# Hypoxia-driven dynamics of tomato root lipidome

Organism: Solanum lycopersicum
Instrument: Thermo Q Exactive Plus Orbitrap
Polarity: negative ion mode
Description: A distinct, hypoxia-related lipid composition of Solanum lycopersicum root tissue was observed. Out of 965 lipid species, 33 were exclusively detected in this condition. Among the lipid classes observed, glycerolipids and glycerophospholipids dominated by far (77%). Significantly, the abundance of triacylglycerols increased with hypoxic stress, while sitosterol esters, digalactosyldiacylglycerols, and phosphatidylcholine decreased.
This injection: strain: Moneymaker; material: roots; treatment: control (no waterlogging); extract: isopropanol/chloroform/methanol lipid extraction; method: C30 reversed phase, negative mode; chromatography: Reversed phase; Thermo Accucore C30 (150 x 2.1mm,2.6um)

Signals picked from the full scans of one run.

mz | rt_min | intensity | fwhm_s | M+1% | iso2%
680.621 | 24.70 | 4.4e5 | 7 | 43 | -
193.879 | 24.70 | 1.6e5 | 23 | - | -
897.683 | 24.70 | 1.5e5 | 8 | 49 | -
168.835 | 24.70 | 1.1e5 | 8 | - | -
852.640 | 24.75 | 9.7e4 | 13 | 62 | -
239.060 | 24.80 | 4.2e5 | 8 | - | -
165.040 | 24.80 | 3.4e5 | 8 | - | -
313.079 | 24.80 | 3.1e5 | 8 | - | -
223.028 | 24.80 | 1.6e5 | 8 | - | -
817.651 | 24.80 | 8.9e4 | 6 | 49 | -
359.084 | 24.80 | 8.1e4 | 6 | - | -
756.673 | 24.86 | 5.3e5 | 7 | 41 | 14
741.626 | 24.86 | 2.7e5 | 8 | 60 | -
112.946 | 24.86 | 1.3e5 | 19 | - | -
824.661 | 24.86 | 1.3e5 | 7 | - | -
870.650 | 24.86 | 9.8e4 | 5 | - | -
106.917 | 24.86 | 9.4e4 | 143 | - | -
806.650 | 24.86 | 8.7e4 | 15 | 58 | -
828.649 | 24.89 | 8.2e5 | 8 | 57 | 16
939.687 | 24.89 | 1.1e5 | 19 | 76 | -
781.669 | 24.91 | 9.9e4 | 6 | - | -
118.923 | 24.94 | 6.3e5 | 13 | - | -
551.199 | 24.94 | 2.7e5 | 15 | 24 | -
926.710 | 24.94 | 1.8e5 | 8 | - | -
112.998 | 24.94 | 7.6e4 | 28 | - | -
113.925 | 24.97 | 6.5e5 | 23 | - | -
980.769 | 24.97 | 4.5e5 | 6 | 64 | 22
736.647 | 24.97 | 4.3e5 | 8 | 49 | -
146.922 | 24.97 | 3.9e5 | 53 | - | -
228.905 | 24.97 | 3.2e5 | 18 | - | -
597.189 | 24.97 | 3.1e5 | 16 | 38 | -
147.920 | 24.97 | 2.6e5 | 170 | - | -
189.920 | 24.97 | 2.4e5 | 57 | - | -
236.083 | 24.97 | 2.1e5 | 323 | - | -
210.916 | 24.97 | 2.0e5 | 19 | - | -
261.914 | 24.97 | 2.0e5 | 34 | - | -
193.879 | 24.97 | 1.7e5 | 18 | - | -
176.912 | 24.97 | 1.7e5 | 16 | - | -
287.866 | 24.97 | 1.6e5 | 16 | - | -
288.865 | 24.97 | 1.4e5 | 15 | - | -
180.972 | 24.97 | 1.3e5 | 15 | - | -
250.847 | 24.97 | 7.4e4 | 13 | - | -
724.647 | 24.99 | 5.4e5 | 8 | 41 | 15
190.888 | 24.99 | 5.3e5 | 19 | - | -
213.910 | 24.99 | 3.8e5 | 16 | 13 | -
157.900 | 24.99 | 2.4e5 | 21 | - | -
407.169 | 24.99 | 2.3e5 | 15 | 26 | -
854.664 | 24.99 | 2.2e5 | 8 | - | -
271.016 | 24.99 | 1.9e5 | 13 | - | -
333.856 | 24.99 | 1.6e5 | 19 | - | -
294.950 | 24.99 | 1.4e5 | 13 | - | -
583.137 | 24.99 | 1.2e5 | 16 | - | -
292.868 | 24.99 | 9.3e4 | 15 | - | -
251.885 | 24.99 | 8.6e4 | 13 | - | -
523.510 | 24.99 | 8.1e4 | 23 | - | -
509.494 | 24.99 | 7.5e4 | 23 | - | -
226.978 | 25.02 | 7.3e5 | 15 | 8 | -
280.898 | 25.02 | 2.5e5 | 11 | - | -
927.731 | 25.02 | 2.1e5 | 6 | 78 | -
197.963 | 25.02 | 1.5e5 | 10 | - | -
872.671 | 25.02 | 1.3e5 | 8 | - | -
246.852 | 25.02 | 1.3e5 | 13 | - | -
214.909 | 25.02 | 1.1e5 | 15 | - | -
163.032 | 25.02 | 1.1e5 | 289 | - | -
199.851 | 25.02 | 9.5e4 | 18 | - | -
241.856 | 25.02 | 8.8e4 | 11 | - | -
319.873 | 25.02 | 7.5e4 | 11 | - | -
170.832 | 25.05 | 2.5e5 | 13 | - | -
643.179 | 25.05 | 2.0e5 | 16 | 55 | -
959.732 | 25.05 | 1.9e5 | 6 | 86 | -
164.888 | 25.05 | 1.4e5 | 18 | - | -
168.835 | 25.05 | 1.4e5 | 15 | - | -
134.921 | 25.05 | 1.4e5 | 19 | - | -
248.849 | 25.05 | 1.2e5 | 15 | - | -
172.829 | 25.05 | 1.2e5 | 11 | - | -
161.889 | 25.05 | 9.3e4 | 18 | - | -
115.924 | 25.05 | 9.2e4 | 13 | - | -
216.879 | 25.07 | 7.3e5 | 19 | - | -
258.901 | 25.07 | 7.0e5 | 19 | - | -
114.933 | 25.07 | 5.3e5 | 23 | - | -
221.878 | 25.07 | 5.2e5 | 19 | - | -
218.878 | 25.07 | 4.6e5 | 21 | - | -
160.917 | 25.07 | 3.9e5 | 21 | - | -
188.887 | 25.07 | 3.2e5 | 19 | - | -
196.878 | 25.07 | 2.9e5 | 19 | - | -
336.856 | 25.07 | 2.3e5 | 21 | 12 | 57
145.930 | 25.07 | 2.3e5 | 68 | - | -
186.887 | 25.07 | 2.2e5 | 19 | - | -
194.878 | 25.07 | 2.0e5 | 18 | - | -
334.855 | 25.07 | 1.8e5 | 18 | - | -
118.935 | 25.07 | 1.7e5 | 21 | - | -
164.895 | 25.07 | 1.6e5 | 19 | - | -
190.880 | 25.07 | 1.5e5 | 18 | - | -
330.857 | 25.07 | 1.4e5 | 19 | - | -
198.880 | 25.07 | 1.2e5 | 18 | - | -
335.856 | 25.07 | 1.2e5 | 19 | - | -
102.931 | 25.07 | 1.1e5 | 70 | - | -
332.855 | 25.07 | 9.8e4 | 18 | - | -
537.526 | 25.07 | 9.5e4 | 21 | - | -
118.931 | 25.07 | 9.4e4 | 21 | - | -
